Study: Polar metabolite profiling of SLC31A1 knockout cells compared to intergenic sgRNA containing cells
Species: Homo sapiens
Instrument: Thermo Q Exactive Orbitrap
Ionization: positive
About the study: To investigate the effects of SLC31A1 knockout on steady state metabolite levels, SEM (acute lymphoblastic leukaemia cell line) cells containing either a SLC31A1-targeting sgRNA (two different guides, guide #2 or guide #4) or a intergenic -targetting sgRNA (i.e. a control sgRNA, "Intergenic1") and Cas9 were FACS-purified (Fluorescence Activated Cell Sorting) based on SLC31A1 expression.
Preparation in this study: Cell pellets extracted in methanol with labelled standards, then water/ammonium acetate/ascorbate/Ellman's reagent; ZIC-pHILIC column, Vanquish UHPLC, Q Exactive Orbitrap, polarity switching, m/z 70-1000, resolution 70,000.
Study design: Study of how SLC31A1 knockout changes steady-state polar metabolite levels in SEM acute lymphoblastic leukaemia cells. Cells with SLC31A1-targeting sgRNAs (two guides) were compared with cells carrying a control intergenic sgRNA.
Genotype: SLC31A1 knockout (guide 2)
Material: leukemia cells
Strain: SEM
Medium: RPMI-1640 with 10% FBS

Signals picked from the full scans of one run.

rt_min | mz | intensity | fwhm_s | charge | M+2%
9.82 | 339.107 | 2.3e6 | 10 | - | -
9.84 | 148.060 | 1.5e8 | 13 | 1 | 1
9.84 | 367.139 | 4.7e7 | 10 | 1 | 2
9.84 | 102.055 | 1.2e7 | 8 | 1 | -
9.84 | 154.074 | 4.3e6 | 13 | - | -
9.84 | 156.042 | 2.0e6 | 12 | - | -
9.86 | 84.044 | 1.5e7 | 8 | - | -
9.86 | 184.065 | 1.1e7 | 15 | - | -
9.86 | 125.000 | 1.1e7 | 14 | 1 | -
9.86 | 389.121 | 1.4e6 | 10 | - | -
9.88 | 184.060 | 2.2e6 | 16 | - | -
9.90 | 263.054 | 2.1e6 | 22 | - | -
9.96 | 159.076 | 1.9e6 | 12 | - | -
9.98 | 340.027 | 2.6e6 | 35 | - | -
9.98 | 176.103 | 1.6e6 | 12 | - | -
9.98 | 220.082 | 1.4e6 | 12 | - | -
10.00 | 118.086 | 6.6e6 | 10 | - | -
10.00 | 131.118 | 4.2e6 | 21 | - | -
10.00 | 84.044 | 3.4e6 | 3 | - | -
10.00 | 136.060 | 2.8e6 | 12 | - | -
10.00 | 184.139 | 1.9e6 | 7 | - | -
10.00 | 688.133 | 1.4e6 | 12 | 1 | 15
10.00 | 114.091 | 1.2e6 | 25 | - | -
10.04 | 139.055 | 1.9e6 | 9 | - | -
10.05 | 505.069 | 4.1e7 | 12 | 1 | 8
10.05 | 527.051 | 1.9e6 | 14 | 1 | -
10.05 | 184.009 | 1.3e6 | 10 | - | -
10.05 | 134.045 | 1.2e6 | 9 | - | -
10.07 | 118.086 | 6.6e6 | 36 | - | -
10.07 | 508.072 | 6.2e6 | 12 | 1 | 8
10.09 | 173.021 | 3.2e6 | 9 | 1 | -
10.09 | 98.984 | 2.4e6 | 5 | - | -
10.11 | 428.036 | 5.4e6 | 13 | 1 | -
10.11 | 185.071 | 1.2e6 | 9 | - | -
10.17 | 102.055 | 2.3e6 | 43 | - | -
10.19 | 250.092 | 2.7e6 | 10 | 1 | -
10.19 | 234.077 | 2.6e6 | 30 | - | -
10.19 | 120.066 | 2.2e6 | 9 | - | -
10.19 | 489.114 | 1.2e6 | 10 | 1 | -
10.25 | 167.074 | 3.8e6 | 10 | - | -
10.25 | 146.165 | 1.5e6 | 21 | - | -
10.29 | 245.113 | 2.6e6 | 12 | - | -
10.30 | 120.066 | 2.9e6 | 16 | - | -
10.30 | 608.088 | 1.6e6 | 13 | 1 | 8
10.32 | 166.071 | 7.7e7 | 17 | 1 | 1
10.32 | 148.060 | 1.8e7 | 24 | - | -
10.32 | 84.044 | 1.7e6 | 10 | - | -
10.32 | 83.060 | 1.6e6 | 292 | - | -
10.38 | 230.066 | 3.7e6 | 15 | 1 | -
10.48 | 260.076 | 8.0e6 | 13 | 1 | -
10.52 | 231.097 | 2.5e6 | 12 | 1 | -
10.52 | 275.087 | 1.4e6 | 10 | 1 | -
10.58 | 249.045 | 2.6e6 | 10 | - | -
10.58 | 164.055 | 1.5e6 | 10 | - | -
10.63 | 104.071 | 4.1e6 | 248 | - | -
10.63 | 231.011 | 4.0e6 | 12 | 1 | -
10.65 | 171.113 | 6.2e6 | 51 | - | -
10.67 | 269.077 | 1.3e6 | 10 | 1 | -
10.73 | 263.123 | 3.6e6 | 10 | 1 | -
10.73 | 207.061 | 2.2e6 | 13 | 1 | -
10.77 | 128.034 | 2.3e6 | 7 | - | -
10.90 | 171.113 | 5.6e6 | 14 | - | -
10.90 | 618.072 | 1.9e6 | 28 | - | -
10.90 | 618.197 | 1.5e6 | 29 | - | -
10.92 | 136.062 | 2.4e6 | 6 | - | -
10.92 | 706.224 | 1.6e6 | 24 | - | -
10.94 | 706.081 | 1.7e6 | 30 | - | -
10.96 | 617.947 | 2.1e6 | 28 | - | -
10.98 | 617.821 | 1.5e6 | 27 | 1 | -
11.00 | 508.003 | 1.5e7 | 13 | 1 | 4
11.00 | 529.970 | 3.3e6 | 13 | 1 | 17
11.00 | 570.998 | 1.4e6 | 13 | 1 | 18
11.02 | 136.062 | 6.7e6 | 28 | 1 | -
11.04 | 348.070 | 1.2e6 | 20 | 1 | -
11.10 | 261.071 | 2.2e6 | 12 | 1 | -
11.10 | 188.176 | 1.4e6 | 62 | - | -
11.12 | 337.171 | 2.1e6 | 14 | 1 | -
11.14 | 247.094 | 1.9e6 | 26 | 1 | -
11.16 | 228.050 | 1.7e6 | 10 | 1 | -
11.18 | 405.009 | 1.2e6 | 13 | 1 | -
11.20 | 171.113 | 5.1e6 | 17 | - | -
11.20 | 274.055 | 1.4e6 | 12 | 1 | -
11.23 | 210.061 | 3.8e6 | 10 | 1 | -
11.23 | 231.011 | 2.3e6 | 10 | 1 | -
11.25 | 180.050 | 1.6e6 | 9 | 1 | -
11.27 | 291.129 | 3.4e6 | 10 | 1 | -
11.35 | 709.646 | 1.2e6 | 30 | - | -
11.37 | 709.790 | 2.9e6 | 34 | 1 | -
11.39 | 118.086 | 6.0e6 | 86 | - | -
11.39 | 171.113 | 5.6e6 | 26 | - | -
11.39 | 828.088 | 1.9e6 | 33 | 1 | -
11.39 | 621.317 | 1.7e6 | 31 | - | -
11.39 | 828.422 | 1.3e6 | 29 | - | -
11.41 | 709.933 | 3.8e6 | 34 | - | -
11.41 | 710.219 | 3.2e6 | 31 | - | -
11.43 | 134.045 | 2.6e7 | 10 | 1 | 1
11.43 | 177.051 | 2.3e7 | 10 | 1 | 1
11.43 | 199.033 | 2.0e7 | 12 | 1 | 1
11.43 | 159.040 | 4.5e6 | 10 | 1 | -
11.43 | 267.063 | 2.6e6 | 10 | 1 | -
11.43 | 88.039 | 2.5e6 | 10 | 1 | -
11.43 | 710.505 | 1.2e6 | 35 | - | -
11.45 | 710.076 | 3.7e6 | 35 | - | -
11.45 | 621.442 | 1.6e6 | 24 | - | -
11.49 | 327.079 | 5.1e6 | 10 | 1 | 2
11.49 | 305.097 | 5.0e6 | 12 | 1 | 2
11.49 | 242.642 | 3.5e6 | 16 | 2 | -
11.49 | 148.060 | 3.3e6 | 38 | - | -
11.49 | 710.362 | 2.0e6 | 34 | - | -
11.49 | 827.921 | 1.6e6 | 23 | 3 | -
11.51 | 621.568 | 1.4e6 | 31 | - | -
11.54 | 203.150 | 1.2e6 | 16 | 1 | -
11.56 | 277.103 | 2.1e6 | 10 | 1 | -
11.82 | 171.113 | 5.5e6 | 20 | - | -
11.95 | 619.165 | 1.2e6 | 12 | 1 | 9
11.99 | 307.076 | 1.8e6 | 9 | 1 | -
12.03 | 239.139 | 2.6e6 | 464 | - | -
12.05 | 484.975 | 1.4e6 | 13 | 1 | 4
12.09 | 276.195 | 1.6e6 | 477 | - | -
12.19 | 317.047 | 1.8e6 | 16 | - | -
12.23 | 201.039 | 3.5e6 | 15 | 1 | 1
12.29 | 171.113 | 5.2e6 | 19 | - | -
12.34 | 215.016 | 2.2e6 | 13 | 1 | -
12.52 | 171.113 | 5.9e6 | 19 | - | -
12.62 | 306.093 | 4.1e6 | 12 | 1 | 2
12.62 | 344.049 | 1.9e6 | 12 | 1 | 6
12.62 | 133.097 | 1.2e6 | 6 | - | -
12.64 | 328.075 | 9.4e6 | 12 | 1 | 2
12.64 | 263.087 | 1.7e6 | 11 | 1 | -
12.72 | 171.113 | 5.7e6 | 13 | - | -
12.72 | 133.097 | 2.0e6 | 13 | 1 | -
12.74 | 116.071 | 1.7e6 | 19 | 1 | -
12.83 | 234.077 | 4.2e6 | 55 | - | -
12.83 | 146.165 | 2.2e6 | 52 | - | -
12.91 | 171.113 | 5.8e6 | 12 | - | -
12.97 | 161.128 | 1.8e6 | 20 | 1 | 4
13.05 | 172.133 | 1.2e6 | 196 | - | -
13.59 | 246.181 | 1.3e6 | 19 | 1 | -
13.69 | 146.165 | 3.1e6 | 47 | - | -
13.77 | 147.113 | 3.0e6 | 20 | 1 | -
13.77 | 130.086 | 2.6e6 | 18 | 1 | -
13.79 | 137.103 | 7.3e6 | 19 | - | -
13.83 | 155.127 | 9.9e6 | 19 | - | -
13.85 | 344.058 | 5.4e6 | 11 | 1 | 2
13.85 | 322.076 | 4.8e6 | 11 | 1 | 3
14.06 | 172.133 | 1.3e6 | 118 | - | -
14.22 | 152.047 | 1.5e6 | 67 | - | -
14.28 | 130.097 | 1.6e6 | 6 | - | -
14.32 | 175.119 | 1.3e8 | 25 | 1 | -
14.32 | 118.086 | 6.0e6 | 312 | - | -
14.32 | 158.092 | 2.0e6 | 24 | - | -
14.34 | 176.116 | 1.8e6 | 24 | 1 | -
14.36 | 146.165 | 3.7e6 | 20 | - | -
14.38 | 185.127 | 7.3e7 | 25 | 1 | -
14.38 | 130.097 | 1.7e6 | 17 | 1 | -
14.44 | 184.124 | 3.5e6 | 24 | - | -
14.52 | 88.076 | 1.5e6 | 217 | - | -
14.76 | 152.047 | 1.3e6 | 11 | - | -
14.82 | 146.165 | 3.3e6 | 29 | - | -
15.22 | 146.165 | 3.0e6 | 22 | - | -
15.54 | 257.933 | 1.8e6 | 19 | - | -
15.58 | 337.899 | 1.5e6 | 16 | - | -
15.64 | 104.071 | 2.9e6 | 174 | - | -
15.64 | 172.133 | 1.3e6 | 49 | - | -
15.82 | 152.047 | 1.4e6 | 76 | - | -
16.10 | 146.165 | 3.8e6 | 29 | - | -
16.12 | 172.133 | 1.2e6 | 35 | - | -
16.60 | 171.113 | 2.9e6 | 6 | - | -
16.74 | 171.113 | 2.9e6 | 6 | - | -
16.92 | 172.133 | 1.2e6 | 23 | - | -
17.02 | 146.165 | 3.4e6 | 59 | - | -
17.11 | 172.133 | 1.2e6 | 5 | - | -
17.19 | 146.165 | 3.4e6 | 5 | - | -
17.19 | 152.047 | 1.3e6 | 5 | - | -
17.25 | 171.113 | 2.5e6 | 15 | - | -
17.27 | 152.047 | 1.3e6 | 6 | - | -
17.49 | 171.113 | 2.5e6 | 11 | - | -
17.61 | 128.953 | 2.0e6 | 36 | - | -
17.67 | 135.076 | 3.0e6 | 25 | 1 | -
17.69 | 118.086 | 5.0e6 | 49 | - | -
17.69 | 171.113 | 2.4e6 | 7 | - | -
17.69 | 152.047 | 1.3e6 | 47 | - | -
17.93 | 146.165 | 3.9e6 | 45 | - | -
18.01 | 130.958 | 2.0e6 | 7 | - | -
18.07 | 380.899 | 1.6e6 | 18 | - | -
18.08 | 128.953 | 3.7e8 | 21 | 1 | 1
18.08 | 234.918 | 8.0e7 | 18 | 1 | 1
18.08 | 168.946 | 2.8e7 | 18 | 1 | -
18.08 | 296.918 | 4.3e6 | 18 | - | -
18.08 | 658.773 | 2.7e6 | 15 | - | -
18.08 | 614.809 | 2.0e6 | 15 | 1 | 6
18.08 | 548.865 | 1.9e6 | 15 | 1 | 6
18.10 | 274.910 | 7.1e7 | 18 | 1 | 2
18.10 | 318.900 | 7.9e6 | 18 | 1 | 2
18.10 | 424.864 | 6.0e6 | 16 | - | -
18.10 | 252.928 | 3.8e6 | 18 | - | -
18.10 | 464.882 | 2.9e6 | 17 | 1 | -
18.10 | 592.802 | 2.6e6 | 16 | 1 | 11
18.10 | 358.892 | 2.0e6 | 17 | - | -
18.10 | 632.846 | 1.9e6 | 16 | 1 | 5
